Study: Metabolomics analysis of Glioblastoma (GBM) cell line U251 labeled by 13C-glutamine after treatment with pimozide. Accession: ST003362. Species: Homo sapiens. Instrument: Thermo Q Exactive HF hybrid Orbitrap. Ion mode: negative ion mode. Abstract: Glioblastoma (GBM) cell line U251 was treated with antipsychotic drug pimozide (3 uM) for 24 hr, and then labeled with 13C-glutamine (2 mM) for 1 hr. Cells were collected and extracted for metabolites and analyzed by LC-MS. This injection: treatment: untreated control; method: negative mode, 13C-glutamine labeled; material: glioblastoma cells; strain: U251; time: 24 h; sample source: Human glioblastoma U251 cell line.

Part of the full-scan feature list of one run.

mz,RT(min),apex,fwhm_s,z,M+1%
558.489,6.58,2.9e6,2,-,-
554.494,6.58,2.2e6,2,-,-
316.723,6.60,3.3e6,1,-,-
318.720,6.60,2.5e6,1,-,-
314.725,6.60,1.7e6,1,-,-
168.858,6.60,2.4e6,1,-,-
166.861,6.60,2.2e6,1,-,-
80.975,6.61,2.5e6,6,-,-
92.928,6.62,1.0e8,3,-,-
94.925,6.62,7.2e7,3,-,-
152.884,6.62,7.2e6,3,-,-
150.887,6.62,7.0e6,3,-,-
154.881,6.62,2.4e6,3,-,-
96.922,6.63,1.2e7,3,-,-
210.842,6.63,2.3e6,3,-,-
268.801,6.63,2.4e6,3,-,-
61.988,6.66,3.9e6,6,-,-
160.842,6.66,4.3e7,1,-,-
162.839,6.66,3.9e7,1,1,2
208.935,6.66,2.1e7,1,-,-
215.033,6.66,1.4e7,1,1,7
210.931,6.66,1.2e7,1,-,-
152.996,6.66,4.3e6,3,1,3
192.034,6.66,4.0e6,1,1,6
286.912,6.66,3.8e6,1,-,-
128.035,6.66,3.4e6,4,1,6
288.908,6.66,3.0e6,1,-,-
158.847,6.66,2.5e6,1,-,-
260.966,6.66,2.3e6,1,1,11
133.052,6.66,2.2e6,4,-,-
209.934,6.66,2.2e6,1,-,-
224.989,6.66,2.0e6,1,1,10
212.927,6.66,1.7e6,1,-,-
174.041,6.66,3.5e7,1,1,6
206.067,6.66,2.3e6,1,1,8
226.985,6.66,2.5e6,1,1,12
134.895,6.66,1.4e7,2,-,-
153.869,6.66,5.5e6,1,1,11
136.892,6.66,4.8e6,2,-,-
197.808,6.67,1.3e8,2,-,-
